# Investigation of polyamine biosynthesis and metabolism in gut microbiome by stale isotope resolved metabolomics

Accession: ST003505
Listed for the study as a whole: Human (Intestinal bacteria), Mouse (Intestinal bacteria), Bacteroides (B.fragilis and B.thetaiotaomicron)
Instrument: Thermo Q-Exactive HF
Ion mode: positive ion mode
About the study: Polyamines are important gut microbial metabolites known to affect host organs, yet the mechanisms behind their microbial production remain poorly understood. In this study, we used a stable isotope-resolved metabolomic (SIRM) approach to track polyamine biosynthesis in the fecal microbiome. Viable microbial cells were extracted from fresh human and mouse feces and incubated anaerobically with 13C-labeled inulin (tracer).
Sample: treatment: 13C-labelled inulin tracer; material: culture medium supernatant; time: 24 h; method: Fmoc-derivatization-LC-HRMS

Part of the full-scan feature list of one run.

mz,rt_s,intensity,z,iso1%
83.086,1226,8.1e5,1,8
137.132,1226,8.1e5,1,12
129.127,1226,7.9e5,-,-
106.992,1226,7.6e5,-,-
298.081,1226,6.6e5,-,-
279.159,1226,1.4e6,1,19
130.966,1226,8.7e5,-,-
224.063,1226,7.8e5,1,8
97.102,1226,6.8e5,1,9
176.972,1226,6.2e5,-,-
214.089,1226,6.0e5,1,12
300.060,1226,5.1e5,-,-
299.079,1226,5.0e5,1,14
131.162,1226,1.9e6,-,-
297.082,1230,3.0e6,-,-
299.061,1230,2.1e6,-,-
371.101,1230,1.3e6,1,27
116.053,1230,1.3e6,1,6
101.096,1230,1.3e6,1,7
279.159,1230,1.2e6,1,17
115.112,1230,9.2e5,1,7
129.127,1230,7.5e5,1,10
137.132,1230,7.4e5,1,10
130.966,1230,7.2e5,-,-
224.063,1230,6.2e5,-,-
143.143,1230,6.0e5,-,-
176.972,1230,6.0e5,-,-
281.051,1230,6.0e5,-,-
298.081,1230,5.5e5,-,-
205.086,1230,5.4e5,1,12
214.089,1230,4.9e5,-,-
91.039,1230,1.9e6,1,3
81.070,1230,1.8e6,1,6
79.055,1230,1.5e6,1,6
107.086,1230,8.8e5,1,8
108.053,1230,8.3e5,-,-
85.065,1230,7.7e5,1,6
83.086,1230,7.5e5,1,6
97.102,1230,6.8e5,1,7
93.070,1230,6.2e5,1,8
111.117,1230,5.5e5,1,9
89.060,1238,3.1e6,-,-
81.070,1238,1.7e6,-,-
79.055,1238,1.6e6,-,-
101.096,1238,1.5e6,-,-
176.972,1238,6.9e5,-,-
93.070,1238,6.1e5,-,-
91.039,1240,1.8e6,-,-
136.021,1243,9.9e5,-,-
83.086,1243,9.1e5,-,-
130.966,1243,8.7e5,-,-
106.992,1243,8.6e5,-,-
176.972,1243,6.9e5,-,-
372.100,1243,6.2e5,-,-
300.060,1243,6.1e5,-,-
131.162,1244,2.0e6,-,-
115.964,1244,1.5e6,-,-
102.128,1244,5.2e5,-,-
107.086,1283,1.0e6,-,-
176.013,1287,7.6e5,-,-
79.055,1288,2.3e6,-,-
115.964,1288,2.1e6,-,-
99.512,1288,2.0e6,-,-
106.992,1288,1.4e6,-,-
136.021,1288,9.7e5,-,-
140.951,1288,8.5e5,-,-
100.510,1288,7.8e5,-,-
184.985,1288,7.7e5,1,4
116.972,1288,7.5e5,-,-
114.956,1288,7.2e5,-,-
176.972,1288,7.0e5,-,-
111.117,1288,6.6e5,-,-
108.518,1288,6.3e5,-,-
98.962,1288,5.6e5,-,-
115.112,1288,1.4e6,1,8
87.081,1288,1.1e6,1,8
137.132,1288,9.8e5,-,-
143.143,1288,9.6e5,-,-
300.060,1288,6.1e5,-,-
105.053,1288,5.9e5,-,-
146.961,1288,5.2e5,-,-
87.081,1291,8.0e5,-,-
130.966,1291,9.8e5,-,-
371.101,1292,2.9e6,-,-
101.096,1292,2.3e6,1,7
87.081,1292,1.2e6,-,-
176.972,1292,7.3e5,-,-
391.284,1292,6.2e5,-,-
271.263,1292,5.3e5,1,17
146.961,1292,5.2e5,-,-
136.021,1293,1.4e6,-,-
143.959,1293,1.2e6,-,-
131.162,1293,9.8e5,-,-
111.117,1293,8.5e5,-,-
117.960,1293,8.2e5,-,-
105.053,1293,8.1e5,-,-
99.512,1294,1.7e6,-,-
100.510,1294,7.2e5,-,-
153.127,1295,3.0e6,1,11
81.070,1295,2.8e6,1,6
279.159,1295,2.1e6,-,-
85.065,1295,1.3e6,-,-
129.127,1295,1.3e6,-,-
83.086,1295,1.2e6,-,-
224.063,1295,1.2e6,1,9
205.086,1295,1.1e6,-,-
143.143,1295,1.0e6,-,-
298.081,1295,9.9e5,-,-
214.089,1295,9.6e5,-,-
225.060,1295,9.0e5,-,-
372.101,1295,8.1e5,-,-
299.079,1295,7.9e5,-,-
80.050,1295,6.2e5,-,-
225.043,1295,6.1e5,-,-
87.045,1295,5.6e5,-,-
106.992,1295,1.5e6,-,-
79.055,1297,2.5e6,-,-
149.045,1297,5.4e5,-,-
97.065,1297,5.1e5,-,-
130.966,1298,1.1e6,-,-
282.049,1298,6.8e5,-,-
79.055,1302,3.1e6,-,-
130.008,1302,1.5e6,-,-
130.966,1302,1.5e6,-,-
90.055,1303,8.8e5,-,-
176.972,1303,8.7e5,-,-
98.512,1303,7.9e5,-,-
81.045,1303,9.5e5,-,-
85.065,1304,1.4e6,1,7
102.063,1304,5.7e5,-,-
121.101,1305,2.7e6,-,-
136.021,1305,1.8e6,1,9
139.112,1305,1.8e6,1,11
87.081,1305,1.5e6,-,-
93.070,1305,1.3e6,1,8
111.117,1305,1.1e6,-,-
97.065,1305,7.3e5,-,-
271.263,1305,7.2e5,-,-
103.076,1305,6.4e5,-,-
91.055,1305,6.3e5,-,-
117.091,1305,5.2e5,-,-
75.045,1305,4.8e5,-,-
108.053,1305,1.7e6,-,-
83.086,1305,1.6e6,-,-
298.081,1305,1.5e6,-,-
97.102,1305,1.3e6,1,10
143.143,1305,1.3e6,1,12
372.100,1305,1.1e6,-,-
299.079,1305,1.1e6,-,-
127.112,1305,1.0e6,-,-
391.284,1305,9.3e5,1,28
87.045,1305,8.4e5,-,-
113.096,1305,8.2e5,-,-
373.097,1305,7.3e5,-,-
92.062,1305,6.5e5,-,-
124.087,1305,5.8e5,-,-
116.972,1307,7.2e5,-,-
117.960,1307,5.5e5,-,-
140.951,1307,1.3e6,-,-
279.159,1307,3.0e6,1,19
113.964,1307,2.7e6,1,3
171.149,1307,2.7e6,1,10
114.091,1307,2.6e6,-,-
116.053,1307,2.6e6,1,7
136.021,1307,2.0e6,-,-
115.112,1307,1.9e6,-,-
137.132,1307,1.8e6,-,-
107.086,1307,1.7e6,-,-
129.127,1307,1.7e6,-,-
83.086,1307,1.6e6,-,-
224.063,1307,1.5e6,1,11
205.086,1307,1.5e6,1,18
214.089,1307,1.3e6,-,-
111.117,1307,1.2e6,-,-
95.086,1307,1.1e6,-,-
159.969,1307,1.1e6,-,-
109.101,1307,9.9e5,1,13
159.065,1307,7.4e5,-,-
123.044,1307,7.2e5,-,-
119.086,1307,7.1e5,-,-
137.060,1307,6.7e5,1,13
133.101,1307,6.0e5,1,12
181.064,1307,5.6e5,-,-
149.977,1307,5.5e5,-,-
143.107,1307,5.3e5,-,-
161.096,1307,5.3e5,-,-
111.081,1307,5.2e5,-,-
145.122,1307,4.9e5,-,-
300.060,1308,1.3e6,-,-
225.043,1308,1.0e6,-,-
123.117,1308,8.7e5,1,10
301.058,1308,8.5e5,-,-
355.069,1308,8.4e5,1,28
121.065,1308,7.9e5,-,-
136.021,1312,1.8e6,-,-
101.096,1312,2.5e6,-,-
137.132,1312,1.8e6,-,-
140.951,1312,1.7e6,-,-
106.992,1312,1.6e6,-,-
115.964,1312,1.5e6,-,-
298.081,1312,1.4e6,-,-
130.966,1312,1.4e6,-,-
87.081,1312,1.3e6,1,6
159.969,1312,1.3e6,-,-
116.972,1312,5.8e5,-,-
87.092,1312,5.8e5,-,-
85.077,1312,5.5e5,-,-
100.510,1312,5.2e5,-,-
148.977,1312,5.0e5,-,-
176.972,1313,7.6e5,-,-
93.070,1313,1.4e6,-,-
301.058,1313,8.6e5,-,-
146.961,1313,7.0e5,-,-
282.050,1315,1.1e6,-,-
92.062,1315,1.6e6,-,-
106.078,1315,6.9e5,-,-
279.159,1315,3.0e6,-,-
171.149,1315,2.6e6,-,-
136.021,1315,1.9e6,-,-
87.081,1315,1.6e6,-,-
81.045,1315,1.3e6,-,-
111.117,1315,1.2e6,-,-
119.086,1315,9.1e5,1,9
391.284,1315,8.9e5,-,-
145.122,1315,5.3e5,-,-
75.045,1315,5.1e5,-,-
123.117,1316,9.7e5,-,-
121.101,1316,2.9e6,-,-
139.112,1316,1.8e6,-,-
298.081,1316,1.3e6,-,-
176.972,1316,9.2e5,-,-
133.101,1316,6.4e5,-,-
176.013,1316,5.8e5,-,-
183.080,1316,4.9e5,-,-
283.047,1318,6.2e5,-,-
115.112,1318,2.0e6,-,-
91.039,1319,3.2e6,-,-
279.159,1319,2.8e6,-,-
101.096,1319,2.5e6,-,-
130.008,1319,1.5e6,-,-
106.992,1319,1.4e6,-,-
148.977,1319,5.4e5,-,-
176.013,1319,5.3e5,-,-
90.055,1319,1.4e6,-,-
271.263,1319,7.4e5,-,-
91.055,1320,8.6e5,-,-
149.045,1320,7.5e5,-,-
75.027,1320,5.2e5,-,-
136.021,1322,1.9e6,-,-
159.969,1322,1.4e6,-,-
101.071,1322,1.3e6,-,-
98.512,1322,1.3e6,-,-
87.092,1322,1.3e6,-,-
85.077,1322,1.1e6,-,-
99.056,1322,1.0e6,-,-
103.087,1322,9.2e5,-,-
83.061,1322,9.0e5,-,-
100.510,1322,7.0e5,-,-
149.977,1322,6.3e5,-,-
131.081,1322,5.5e5,-,-
88.040,1322,4.9e5,-,-
355.069,1323,9.5e5,-,-
373.097,1323,6.8e5,-,-
114.091,1323,2.6e6,-,-
101.096,1323,2.6e6,-,-
143.143,1323,1.4e6,-,-
372.101,1323,1.1e6,-,-
391.284,1323,9.3e5,-,-
103.076,1323,6.9e5,-,-
136.021,1324,1.8e6,-,-
298.081,1324,1.4e6,-,-
111.081,1324,6.0e5,-,-
115.964,1325,2.3e6,-,-
90.055,1325,2.2e6,-,-
99.513,1325,2.1e6,-,-
88.076,1325,1.5e6,-,-
143.959,1325,1.1e6,-,-
117.960,1325,9.8e5,-,-
106.050,1325,9.1e5,-,-
116.972,1325,8.9e5,-,-
100.084,1325,7.7e5,-,-
98.962,1325,6.5e5,-,-
114.956,1325,6.3e5,-,-
108.518,1325,6.2e5,-,-
104.071,1325,6.0e5,-,-
139.988,1325,5.5e5,-,-
184.985,1325,5.3e5,-,-
118.086,1325,5.1e5,-,-
111.117,1325,1.3e6,-,-
109.101,1325,1.0e6,1,12
99.056,1325,7.2e5,-,-
85.065,1326,1.7e6,-,-
121.101,1326,2.6e6,-,-
83.086,1326,1.8e6,-,-
129.127,1326,1.8e6,-,-
224.063,1326,1.6e6,-,-
93.070,1326,1.5e6,-,-
205.086,1326,1.5e6,-,-
81.045,1326,1.3e6,-,-
127.112,1326,1.1e6,1,10
225.043,1326,1.1e6,-,-
113.096,1326,8.6e5,-,-
123.044,1326,8.5e5,-,-
121.065,1326,7.9e5,-,-
137.060,1326,7.7e5,-,-
149.132,1326,5.6e5,-,-
117.091,1326,5.6e5,-,-
161.096,1326,5.6e5,-,-
75.045,1326,5.3e5,-,-
95.086,1326,1.2e6,-,-
301.058,1326,8.6e5,-,-
116.053,1327,2.5e6,-,-
107.086,1327,1.8e6,-,-
87.081,1327,1.6e6,-,-
97.102,1327,1.5e6,-,-
92.062,1327,1.4e6,-,-
115.964,1328,1.8e6,-,-
99.513,1328,1.2e6,-,-
102.063,1328,5.9e5,-,-
136.021,1330,1.9e6,-,-
109.101,1330,1.1e6,-,-
214.089,1330,1.3e6,-,-
127.112,1330,1.0e6,-,-
130.008,1330,1.4e6,-,-
106.992,1330,1.4e6,-,-
115.964,1330,1.3e6,-,-
176.972,1330,8.7e5,-,-
146.961,1330,8.4e5,-,-
176.013,1330,5.6e5,-,-
101.096,1331,2.6e6,-,-
181.064,1331,1.0e6,-,-
113.096,1331,7.9e5,-,-
97.065,1331,7.5e5,-,-
81.045,1332,2.4e6,1,4
99.056,1332,1.6e6,-,-
300.060,1332,1.2e6,-,-
87.092,1332,1.2e6,-,-
101.071,1332,1.1e6,-,-
83.061,1332,1.0e6,-,-
85.077,1332,1.0e6,-,-
85.040,1332,1.0e6,-,-
149.045,1332,8.2e5,-,-
143.107,1332,6.1e5,-,-
279.159,1332,3.0e6,1,19
114.091,1332,2.8e6,-,-
87.045,1332,8.8e5,-,-
80.050,1332,6.9e5,-,-
102.092,1332,6.1e5,-,-
99.513,1332,2.0e6,-,-
100.510,1332,6.8e5,-,-
176.013,1332,6.3e5,-,-
148.977,1332,6.2e5,-,-
121.101,1334,2.8e6,-,-
85.065,1334,1.6e6,-,-
81.045,1334,1.4e6,-,-
92.062,1334,1.3e6,-,-
299.079,1334,1.1e6,1,15
85.040,1334,6.2e5,-,-
123.079,1334,5.7e5,-,-
125.096,1334,5.2e5,-,-
115.075,1334,5.2e5,-,-
136.021,1335,1.8e6,-,-
87.081,1335,1.5e6,-,-
149.045,1335,7.5e5,-,-
282.049,1336,1.0e6,-,-
283.047,1336,6.1e5,-,-
